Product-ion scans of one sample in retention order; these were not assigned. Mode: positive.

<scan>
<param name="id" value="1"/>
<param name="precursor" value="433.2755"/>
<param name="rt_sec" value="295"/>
<mass>94.0230 109.0997 118.0895 120.9954 136.0617 137.0034 137.0134 137.0449 138.0497 151.1076 233.0814 259.2012 261.1129 275.1574 279.2292 292.1773 317.2277 401.2167 413.2445 414.2795 415.1985 415.2634 416.2577 416.2913 431.1887 431.2344 431.3376 433.2788</mass>
<height>4 6 5 5 9 5 4 36 7 7 9 6 10 4 7 4 5 5 6 5 4 6 10 5 10 9 7 100</height>
</scan>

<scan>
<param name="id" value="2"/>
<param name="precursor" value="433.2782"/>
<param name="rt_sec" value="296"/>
<mass>125.0677 127.1137 129.0476 129.0960 136.0614 137.0449 138.0477 151.0602 170.0901 189.0792 206.1260 210.1130 233.0694 259.0728 261.1111 263.1266 355.1984 369.1652 399.2517 413.1799 414.2265 415.2142 415.2741 416.2733 417.2675 431.2058 431.2396 433.2771</mass>
<height>3 2 2 3 3 32 3 2 2 2 3 4 5 2 3 2 2 2 2 3 3 4 10 10 4 4 5 100</height>
</scan>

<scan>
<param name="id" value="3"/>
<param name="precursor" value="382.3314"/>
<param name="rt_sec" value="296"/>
<mass>95.0780 99.0386 114.0479 147.0817 158.1177 191.1084 195.0913 207.1367 210.1851 212.9931 224.1601 228.2184 228.9902 253.1285 257.1166 263.1526 282.1341 291.1989 322.9909 335.1996 338.7578 359.2031 363.2690 364.2197 364.3241 365.2393 380.2045 382.3344</mass>
<height>5 6 5 5 8 5 4 5 5 6 6 5 5 4 5 6 5 8 5 5 5 5 6 5 5 14 5 100</height>
</scan>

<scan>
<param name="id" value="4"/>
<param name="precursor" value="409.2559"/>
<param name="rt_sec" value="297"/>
<mass>109.0906 141.0586 179.0729 181.0715 183.1291 197.1539 225.0715 235.1406 239.1301 264.1306 291.1743 296.2295 306.1951 321.2367 349.2510 372.2584 375.1957 381.1854 391.2785 392.2615 393.2673 394.2172 394.2487 394.2935 407.1787 407.2402 407.2697 409.2542</mass>
<height>4 4 4 4 4 6 4 4 4 5 4 4 4 4 4 5 4 4 4 6 4 4 6 6 4 10 13 100</height>
</scan>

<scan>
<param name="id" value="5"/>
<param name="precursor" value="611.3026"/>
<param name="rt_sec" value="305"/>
<mass>111.1217 131.0703 227.1258 252.1265 253.1608 261.1284 267.1535 275.2141 279.2217 293.1570 301.1245 333.1867 335.2181 337.1102 365.1321 371.1516 402.2014 422.2062 423.2010 424.1671 437.2125 547.2033 595.4407 608.3777 609.2791 609.3542 609.4025 611.2959</mass>
<height>6 6 6 6 6 11 8 6 6 7 7 6 7 9 25 6 6 7 11 7 6 6 7 8 6 14 13 100</height>
</scan>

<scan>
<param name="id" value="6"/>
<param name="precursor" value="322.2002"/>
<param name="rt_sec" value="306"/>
<mass>105.0745 127.0728 131.0919 149.0645 163.0769 164.1111 169.0913 179.1032 191.1328 207.0881 260.0693 263.1230 263.1780 276.1516 276.2017 282.0614 285.2032 286.1641 286.1818 287.1997 293.0358 304.1845 305.1380 305.2054 306.1757 317.1275 320.1837 322.1970</mass>
<height>12 14 13 11 15 22 19 14 10 13 14 12 14 12 11 11 13 13 12 22 12 72 12 11 14 14 11 100</height>
</scan>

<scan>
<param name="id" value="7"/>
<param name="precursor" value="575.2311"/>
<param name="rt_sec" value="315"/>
<mass>155.1094 227.1295 233.0725 261.1108 262.1151 263.1058 265.1314 265.1808 277.2285 331.1754 335.1401 335.2172 336.2152 337.1043 337.1741 337.2403 338.1081 338.2424 339.1060 365.0549 365.1404 366.1439 375.2226 378.0847 397.2314 525.3290 555.3191 573.3113</mass>
<height>6 10 11 100 30 6 9 9 8 5 7 86 21 95 5 11 20 6 5 6 60 12 5 5 5 5 7 14</height>
</scan>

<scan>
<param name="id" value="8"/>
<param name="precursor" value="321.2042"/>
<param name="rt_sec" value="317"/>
<mass>94.0709 109.1000 129.0935 149.0467 163.1008 175.0725 191.0894 192.8182 193.1181 201.1083 201.1432 235.1610 236.1132 238.1520 243.1115 249.0835 259.1624 263.0879 275.1882 278.1987 279.1093 295.1364 303.2029 303.2473 305.1487 319.2363 319.3050 321.2077</mass>
<height>6 7 5 3 6 6 7 5 9 7 4 6 5 4 8 5 8 4 5 8 6 6 11 5 12 7 4 100</height>
</scan>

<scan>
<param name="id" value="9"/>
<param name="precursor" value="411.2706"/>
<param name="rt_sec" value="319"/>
<mass>99.0479 114.0653 130.0439 152.1421 164.1148 168.1313 178.1427 191.0911 217.0756 221.1476 224.1567 239.1619 247.0835 247.1492 254.1767 269.2498 275.2304 277.1793 282.1898 295.2349 296.2318 376.2329 392.2472 395.1943 409.2182 409.2614 409.3147 411.2695</mass>
<height>11 11 12 11 14 25 14 12 11 13 12 11 17 11 12 11 13 19 11 14 17 11 20 13 25 38 11 100</height>
</scan>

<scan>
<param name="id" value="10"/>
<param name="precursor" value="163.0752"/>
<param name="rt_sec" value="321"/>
<mass>105.0344 106.0326 107.0697 153.1278 163.0732</mass>
<height>29 5 6 3 100</height>
</scan>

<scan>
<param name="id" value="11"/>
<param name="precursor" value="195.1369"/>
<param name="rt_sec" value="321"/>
<mass>81.0707 82.9912 93.0598 93.0741 99.0722 107.0869 109.1003 111.0794 133.1004 135.1103 139.1036 143.9665 149.1077 149.1298 151.1147 159.1144 167.1362 177.1077</mass>
<height>64 52 88 75 59 52 49 73 39 34 51 66 81 92 64 100 60 54</height>
</scan>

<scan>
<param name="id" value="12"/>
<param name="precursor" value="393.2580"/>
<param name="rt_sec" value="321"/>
<mass>128.0352 141.1555 163.0357 195.1125 197.2006 211.1992 221.0052 233.0685 246.1548 265.1375 277.1918 279.1429 279.2257 289.1303 294.1866 301.1607 311.1986 345.2141 369.2023 373.1960 375.2299 375.2584 377.1932 391.1997 391.2279 391.2617 391.3217 393.2554</mass>
<height>4 4 5 6 4 5 4 4 4 4 4 4 5 4 5 4 4 4 9 4 6 5 4 8 4 5 5 100</height>
</scan>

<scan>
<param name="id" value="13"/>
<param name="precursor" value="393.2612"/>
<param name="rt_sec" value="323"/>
<mass>97.0328 97.1047 123.1184 148.1131 167.0263 193.0950 212.1003 217.1608 247.2115 249.1204 261.1222 261.2375 278.2030 282.0949 282.2590 288.2043 293.1671 293.2443 301.1071 301.2138 308.2314 332.2503 369.2006 374.2691 378.2960 391.2503 391.3219 393.2588</mass>
<height>9 7 7 7 9 7 8 8 7 8 9 8 9 8 8 8 10 7 11 17 10 7 9 8 7 29 10 100</height>
</scan>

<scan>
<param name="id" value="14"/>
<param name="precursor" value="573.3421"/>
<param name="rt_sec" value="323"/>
<mass>87.0468 91.0562 149.0635 171.1205 179.1474 190.0965 191.1827 227.1297 245.1368 259.0884 261.1087 262.1092 333.1963 335.2195 337.0280 337.1018 338.0461 338.1041 365.1391 366.1383 477.2433 541.2978 553.4229 555.3185 557.2973 570.2870 570.3945 571.3234</mass>
<height>2 2 2 2 3 2 2 4 4 5 57 7 2 9 3 100 2 16 7 2 2 2 2 3 2 3 2 3</height>
</scan>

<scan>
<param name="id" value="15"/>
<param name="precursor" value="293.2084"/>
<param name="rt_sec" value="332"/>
<mass>83.0816 95.0320 95.0898 99.0798 107.0792 115.0739 123.1197 125.0988 151.1134 153.0909 163.1478 165.1003 179.1415 182.0491 189.1160 191.1819 210.1896 217.1873 245.1873 259.1971 267.1980 274.1501 275.1909 276.2256 277.2194 291.1892 291.2842 293.2075</mass>
<height>2 2 2 2 2 2 2 2 2 2 2 2 5 2 3 2 2 3 2 2 2 2 6 2 7 5 2 100</height>
</scan>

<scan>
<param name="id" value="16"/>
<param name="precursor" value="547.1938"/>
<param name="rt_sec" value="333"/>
<mass>139.1113 175.1105 233.0393 233.0758 234.0481 234.0882 250.0769 256.0169 277.1785 277.2097 293.2000 301.1996 311.2281 330.1797 337.0388 337.1049 338.1086 339.0960 339.2329 429.3203 433.3364 463.2271 526.4207 529.3298 532.3286 545.1586 545.1967 545.3283</mass>
<height>2 2 4 20 2 2 2 1 2 2 2 2 2 1 6 100 18 4 2 2 1 2 2 1 1 2 3 4</height>
</scan>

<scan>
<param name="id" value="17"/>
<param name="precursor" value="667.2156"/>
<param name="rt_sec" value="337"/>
<mass>177.1307 233.0813 277.2221 295.2174 333.2010 335.2215 336.2081 337.1038 337.2286 338.1046 339.1131 339.2509 350.1766 351.1318 351.2169 352.2263 353.0977 353.1432 353.2200 354.2127 355.1082 356.2293 373.1950 664.2819 664.4643 665.3802 665.4661 665.5117</mass>
<height>2 2 2 1 2 3 1 100 2 21 4 2 2 1 12 2 8 2 4 2 1 2 1 2 1 2 2 1</height>
</scan>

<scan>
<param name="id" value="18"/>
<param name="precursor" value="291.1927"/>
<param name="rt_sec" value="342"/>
<mass>93.0632 95.0481 102.0350 105.0623 109.0585 119.0846 121.0601 133.1051 151.1129 164.0821 165.1272 177.1295 184.1417 189.0820 189.1224 191.1315 193.1255 199.1460 203.1307 209.1481 215.0181 215.1316 221.1319 235.1688 255.1979 273.1864 275.1927 291.1910</mass>
<height>3 2 3 2 2 2 2 3 2 3 2 4 2 2 3 2 2 2 2 3 2 2 2 2 2 3 6 100</height>
</scan>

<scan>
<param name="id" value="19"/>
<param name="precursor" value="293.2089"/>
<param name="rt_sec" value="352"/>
<mass>85.0568 95.0492 107.0888 109.0111 111.0824 136.0712 137.0988 165.0922 177.1300 179.1447 181.1193 187.1089 189.1113 191.1547 202.0933 203.0924 207.1645 210.1671 233.1619 241.1816 249.1678 257.2007 275.1938 277.1605 277.2199 291.1944 291.2906 293.2057</mass>
<height>12 13 15 14 13 13 14 13 38 14 26 12 23 18 12 12 21 16 12 17 15 12 58 16 32 73 14 100</height>
</scan>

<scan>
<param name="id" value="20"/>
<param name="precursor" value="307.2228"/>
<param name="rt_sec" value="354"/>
<mass>109.0808 138.0530 145.1068 163.0774 163.1367 177.1692 193.1579 194.0967 194.8554 231.1714 239.1371 259.2119 260.1904 262.0788 263.1580 265.1473 270.1890 273.1888 279.2197 279.2453 285.0920 288.1925 289.0165 289.2579 291.1878 305.2048 305.2567 307.2241</mass>
<height>9 7 9 8 6 6 6 11 10 9 7 6 8 11 9 10 25 6 8 15 12 31 6 7 11 6 13 100</height>
</scan>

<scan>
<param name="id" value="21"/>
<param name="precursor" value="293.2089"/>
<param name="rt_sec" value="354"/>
<mass>95.0845 111.0779 112.0424 121.0967 123.1187 141.1345 145.0930 157.1063 161.1345 167.1041 169.1204 175.1367 179.1369 183.1335 187.0947 229.2037 241.1838 247.1705 247.2068 249.2146 265.2047 275.2103 276.2040 277.2133 290.2850 291.1819 291.2026 293.2068</mass>
<height>4 4 4 4 4 4 4 4 5 4 4 5 5 4 4 4 4 5 9 8 6 4 4 15 4 9 8 100</height>
</scan>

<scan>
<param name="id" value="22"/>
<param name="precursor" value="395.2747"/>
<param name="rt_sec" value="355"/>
<mass>100.0742 112.0759 117.0833 139.1114 151.0744 153.1227 163.0712 171.0826 189.1161 199.1522 217.1317 226.1122 240.1742 249.1962 251.1327 277.2083 280.1959 293.2155 295.2194 297.2098 312.2482 315.1572 321.2153 362.2657 375.2188 377.3364 393.2559 395.2740</mass>
<height>9 7 3 4 4 3 4 4 3 4 3 3 3 4 3 4 6 5 3 3 3 4 4 3 4 6 100 55</height>
</scan>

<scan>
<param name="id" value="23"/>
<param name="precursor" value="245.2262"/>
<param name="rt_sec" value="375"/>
<mass>91.0577 95.0857 107.0802 109.1080 121.0971 124.0845 125.0956 133.0679 133.1013 135.1229 147.1038 161.1300 175.1403 198.0878 203.1913 245.2234</mass>
<height>10 6 12 13 14 7 11 9 14 6 8 8 10 6 12 100</height>
</scan>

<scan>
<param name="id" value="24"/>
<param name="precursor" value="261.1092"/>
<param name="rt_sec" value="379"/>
<mass>97.1004 101.0602 109.1018 123.1186 130.0629 135.1140 139.0963 141.0903 174.0974 177.1388 177.1608 189.1494 191.1203 191.1747 199.0804 211.1873 214.1749 215.1705 217.1956 221.1587 229.8919 241.1674 241.1997 243.1978 259.1777 261.1102</mass>
<height>3 4 3 3 4 3 3 3 2 2 2 3 4 2 2 2 3 2 3 2 1 2 3 2 1 100</height>
</scan>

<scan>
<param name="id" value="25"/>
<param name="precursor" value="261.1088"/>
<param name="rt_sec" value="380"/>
<mass>147.1113 174.1167 175.1507 179.1798 181.1366 220.1089 233.2220 243.1989 245.2445 261.1072</mass>
<height>1 1 4 2 2 2 2 1 3 100</height>
</scan>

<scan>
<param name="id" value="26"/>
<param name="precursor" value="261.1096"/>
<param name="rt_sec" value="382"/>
<mass>81.0595 90.1099 91.0533 107.0619 109.0986 119.0837 132.0805 161.1342 163.1456 168.1341 177.1634 226.1072 243.2086 245.2190 247.0639 261.1086</mass>
<height>2 2 2 2 2 2 1 3 2 2 1 1 3 4 1 100</height>
</scan>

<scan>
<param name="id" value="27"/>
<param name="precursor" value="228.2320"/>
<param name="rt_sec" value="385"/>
<mass>107.0860 109.0783 109.0983 110.0392 111.0625 117.0900 125.0646 125.0991 127.1116 128.1195 137.1313 147.0713 167.1353 196.0833 197.0127 209.1427 228.2303</mass>
<height>7 8 5 8 4 6 2 7 13 4 8 7 5 6 3 4 100</height>
</scan>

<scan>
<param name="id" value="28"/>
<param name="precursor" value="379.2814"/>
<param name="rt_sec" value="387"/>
<mass>146.1168 150.1081 158.0838 175.1100 177.1134 195.1184 207.1609 223.0604 233.0670 235.1455 241.1298 247.2169 253.1243 257.1191 297.1777 315.1844 355.2446 359.3016 360.2401 360.2970 361.2285 363.3049 364.2769 377.1877 377.2188 377.2550 379.2800</mass>
<height>1 1 1 1 1 1 1 1 1 1 1 1 1 1 1 1 1 1 1 1 1 1 1 1 1 3 100</height>
</scan>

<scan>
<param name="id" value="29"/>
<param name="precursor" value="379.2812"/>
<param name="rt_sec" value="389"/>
<mass>98.0659 111.0827 127.1476 129.0779 133.0904 174.0647 195.1014 195.1441 206.0657 217.1692 226.2002 241.1363 243.0990 261.1226 261.2194 277.1855 287.2296 320.0259 327.1874 337.1044 363.2870 363.3111 377.1850 377.2234 377.2540 377.2779 377.3278 379.2812</mass>
<height>2 2 2 2 2 2 4 2 3 2 2 2 2 2 2 2 2 2 2 6 2 3 2 3 4 6 3 100</height>
</scan>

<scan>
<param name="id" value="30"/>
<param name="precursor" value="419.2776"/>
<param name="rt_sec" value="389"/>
<mass>89.0571 105.0333 133.0861 142.0283 153.1388 163.0765 164.0801 169.0254 177.0809 177.1167 179.9736 221.1084 224.2037 239.1385 239.1565 245.2234 263.2406 279.1598 294.1012 321.2842 322.2494 328.1650 355.2624 371.1956 383.2393 400.3048 417.3189 419.2780</mass>
<height>3 3 6 3 3 48 17 3 3 5 3 5 3 3 4 3 3 3 3 3 3 3 3 4 3 3 4 100</height>
</scan>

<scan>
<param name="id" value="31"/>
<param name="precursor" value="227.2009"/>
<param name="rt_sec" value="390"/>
<mass>81.0727 91.0580 96.0879 97.0898 107.0749 109.0928 111.0783 111.1124 121.1008 125.0974 135.0849 135.1029 135.1206 143.1067 149.1305 153.1119 165.1675 171.1123 171.1443 182.9959 191.1502 191.1780 208.1188 209.1251 209.1557 209.1827 210.2017 227.1976</mass>
<height>14 18 23 19 13 27 30 13 15 14 18 24 25 22 22 15 14 14 21 14 34 100 30 26 42 92 14 69</height>
</scan>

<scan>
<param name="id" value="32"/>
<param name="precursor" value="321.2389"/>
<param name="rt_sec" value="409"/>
<mass>121.0892 123.0801 145.0832 146.0835 147.0908 157.1465 163.1520 201.1471 207.1335 207.1951 207.2186 219.1601 222.1413 245.0912 247.0958 247.1465 263.2480 265.2330 303.1468 303.1961 304.2130 305.2188 319.1097 319.1708 319.2289 321.2383</mass>
<height>2 6 7 6 3 2 5 4 4 4 6 8 2 1 3 2 4 2 5 5 3 4 4 6 21 100</height>
</scan>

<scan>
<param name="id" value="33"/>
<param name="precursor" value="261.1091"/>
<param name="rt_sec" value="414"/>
<mass>95.0815 99.0671 145.1040 177.1624 179.1803 184.2304 187.1211 189.1604 235.1461 242.1389 243.1754 245.2366 261.1081</mass>
<height>2 2 2 2 2 3 2 4 1 1 2 5 100</height>
</scan>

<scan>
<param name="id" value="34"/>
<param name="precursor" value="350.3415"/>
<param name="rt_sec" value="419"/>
<mass>88.1149 112.0889 134.0933 147.1109 151.0987 152.0966 154.1560 156.1363 163.1461 170.1531 175.1424 181.0919 207.1339 238.2239 240.2441 246.2279 268.2773 278.2277 303.1897 303.2379 309.1949 321.2791 333.2961 334.3091 341.2098 348.2406 348.2937 350.3388</mass>
<height>4 2 3 3 13 3 5 4 3 4 3 4 3 4 3 5 5 2 3 5 2 4 7 3 3 5 3 100</height>
</scan>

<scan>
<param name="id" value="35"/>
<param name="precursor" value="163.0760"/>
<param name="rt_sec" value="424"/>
<mass>105.0343 105.0728 106.0382 122.1029 130.9397 163.0733</mass>
<height>41 12 25 11 8 100</height>
</scan>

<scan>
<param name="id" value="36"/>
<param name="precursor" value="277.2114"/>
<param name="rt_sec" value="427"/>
<mass>75.0856 93.0691 133.1072 137.1283 138.9359 149.1420 151.1617 157.0941 163.1047 179.1289 179.1490 185.1005 191.1437 209.1622 213.1479 217.1725 220.1597 221.1023 231.2058 234.1331 237.2136 242.0873 243.1952 243.2141 259.2155 260.1273 261.1811 277.2086</mass>
<height>10 10 10 6 2 7 8 11 8 4 8 9 9 6 8 8 7 6 11 9 10 9 7 5 9 9 7 100</height>
</scan>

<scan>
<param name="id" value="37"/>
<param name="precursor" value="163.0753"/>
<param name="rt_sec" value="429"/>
<mass>105.0141 105.0356 163.0719</mass>
<height>17 44 100</height>
</scan>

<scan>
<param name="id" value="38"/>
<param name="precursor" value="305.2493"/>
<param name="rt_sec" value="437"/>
<mass>89.0257 95.0910 107.0732 123.1187 137.1309 146.0922 151.1377 161.1249 163.1286 171.1150 177.1531 181.0606 191.1099 203.1357 206.1202 209.1421 211.2034 221.1060 221.1525 227.1745 235.1481 259.1282 259.1940 270.2052 287.1671 287.2299 288.2412 303.2138</mass>
<height>64 56 47 48 33 40 39 53 47 45 39 33 50 39 50 39 46 32 53 44 34 50 61 41 39 68 84 100</height>
</scan>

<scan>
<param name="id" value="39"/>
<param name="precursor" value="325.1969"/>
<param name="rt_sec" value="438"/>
<mass>95.0703 97.1016 111.0828 125.1284 129.1033 135.1195 139.1600 149.0904 170.1550 175.1381 179.1417 187.1669 205.1482 217.1319 235.2007 237.2232 239.1883 246.2264 264.2121 264.2478 273.2551 277.2114 282.2805 291.2708 306.2065 306.2390 323.2693 325.1976</mass>
<height>4 8 5 4 5 4 3 4 5 4 4 4 3 3 4 3 3 5 6 8 4 5 4 6 4 3 4 100</height>
</scan>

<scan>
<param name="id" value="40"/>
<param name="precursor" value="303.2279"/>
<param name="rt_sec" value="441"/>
<mass>86.0981 89.0235 145.0795 200.1040 201.1549 244.0956 284.1788 285.1709 303.2315</mass>
<height>11 11 16 10 9 10 10 8 100</height>
</scan>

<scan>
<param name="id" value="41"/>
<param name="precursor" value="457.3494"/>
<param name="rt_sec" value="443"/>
<mass>81.0735 95.0500 109.1048 163.0726 175.1520 176.1001 192.1680 195.1037 202.1399 231.1271 233.2115 249.1075 257.1432 259.1033 259.2113 310.3221 314.2737 338.3210 339.2956 361.2821 421.3413 424.3247 437.3421 439.3037 441.2915 442.3307 455.3370 457.3526</mass>
<height>7 8 8 7 8 7 8 8 7 7 8 7 7 9 8 9 8 11 7 7 7 7 10 9 11 14 18 100</height>
</scan>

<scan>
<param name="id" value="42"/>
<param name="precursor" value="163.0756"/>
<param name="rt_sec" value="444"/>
<mass>102.0002 105.0379 106.0407 163.0786</mass>
<height>3 13 7 100</height>
</scan>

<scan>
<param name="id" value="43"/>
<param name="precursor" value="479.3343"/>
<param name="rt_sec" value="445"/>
<mass>95.0842 109.0717 116.0731 167.0686 170.1049 172.1194 181.0108 183.0996 207.0503 207.1032 208.0950 214.0840 221.0945 221.1176 235.0908 293.1266 311.1523 321.2347 325.1946 326.1873 329.1404 352.2378 415.3142 460.3111 477.2598 477.3070 477.3505 479.3283</mass>
<height>24 20 91 50 20 21 20 31 25 27 24 26 24 38 22 22 23 24 25 22 20 28 24 21 27 22 27 100</height>
</scan>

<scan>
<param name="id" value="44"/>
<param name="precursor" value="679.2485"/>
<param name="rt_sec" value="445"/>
<mass>109.1051 170.0881 177.1217 195.0793 205.1325 207.1311 233.1756 261.1335 265.2178 276.1985 323.2141 324.1491 325.2099 335.2632 337.1058 337.2666 338.1013 362.1809 365.0268 365.1367 366.1388 367.2881 369.2380 385.2144 400.1823 445.2191 676.4652 677.4396</mass>
<height>3 3 3 4 5 4 3 3 5 3 3 3 5 6 51 3 13 4 7 100 28 5 4 4 3 4 8 13</height>
</scan>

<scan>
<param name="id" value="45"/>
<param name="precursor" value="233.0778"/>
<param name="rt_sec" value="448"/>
<mass>81.0706 109.0834 135.1090 151.1455 175.1023 191.1020 191.1898 215.1676 233.0767</mass>
<height>2 3 3 2 3 3 3 2 100</height>
</scan>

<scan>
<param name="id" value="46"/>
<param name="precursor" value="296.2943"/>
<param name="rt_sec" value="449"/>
<mass>93.0733 95.0815 109.0996 114.0950 117.0946 125.1262 128.0947 133.0988 151.1198 161.1289 167.1071 169.1232 179.1183 183.1377 207.2095 226.1990 251.2444 252.2790 254.2252 254.2860 256.2642 257.2340 277.2127 278.2008 278.2359 279.2334 294.1998 296.2935</mass>
<height>6 7 9 4 4 3 4 6 7 3 4 4 3 4 5 4 3 3 4 4 8 4 11 3 6 7 3 100</height>
</scan>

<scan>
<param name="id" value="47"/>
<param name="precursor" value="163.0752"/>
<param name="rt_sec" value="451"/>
<mass>105.0204 133.0764 163.0788</mass>
<height>9 9 100</height>
</scan>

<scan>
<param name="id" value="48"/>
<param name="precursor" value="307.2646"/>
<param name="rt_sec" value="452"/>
<mass>95.0733 95.0899 97.1035 109.1082 110.1068 121.1036 124.1191 137.1302 193.1461 193.1664 201.1741 205.2064 209.1306 213.2053 234.1714 247.2422 251.1027 251.1871 261.2546 271.2339 275.1943 289.1033 289.2129 290.2401 305.1368 305.2473</mass>
<height>47 49 64 100 72 76 78 89 66 38 65 81 36 51 55 42 53 61 42 46 62 64 84 40 52 56</height>
</scan>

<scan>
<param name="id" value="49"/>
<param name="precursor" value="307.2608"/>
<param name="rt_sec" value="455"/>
<mass>135.0924 163.0696 175.1081 195.1329 201.1528 237.1160 289.1170 289.2236</mass>
<height>46 61 96 77 100 42 54 58</height>
</scan>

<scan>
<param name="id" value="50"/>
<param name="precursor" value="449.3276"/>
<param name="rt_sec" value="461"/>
<mass>83.0495 102.0595 167.1051 171.0713 173.0569 179.0778 185.1216 194.1073 194.1884 206.1416 207.1028 209.0738 221.1537 223.1460 233.0839 234.2334 239.1228 261.1064 263.2383 277.2171 291.1689 297.2768 339.2971 411.2833 447.2324 447.3069 447.3466 449.3252</mass>
<height>6 6 8 7 6 7 6 6 5 7 6 6 5 5 15 5 6 6 6 7 6 5 5 7 7 15 10 100</height>
</scan>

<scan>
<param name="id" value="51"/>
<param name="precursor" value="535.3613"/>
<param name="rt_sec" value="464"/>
<mass>81.0680 105.0736 107.0389 116.0429 178.0869 179.0453 191.1781 195.0358 212.0950 233.0747 250.1390 253.1119 254.1681 262.1039 286.1375 306.2036 314.2747 339.2833 350.3552 376.2520 439.2190 497.3232 519.3680 532.3572 532.3878 533.2753 533.3477 535.3611</mass>
<height>2 2 2 2 2 2 2 2 2 2 2 3 2 2 2 2 2 4 3 2 2 2 3 2 3 2 12 100</height>
</scan>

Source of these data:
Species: Homo sapiens
MS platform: maXis
Run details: clinical group: deceased; extract: 80% methanol; material: skin swab; treatment: decomposition of donor body outdoors; method: reverse phase C18, positive ESI, maXis II
Study: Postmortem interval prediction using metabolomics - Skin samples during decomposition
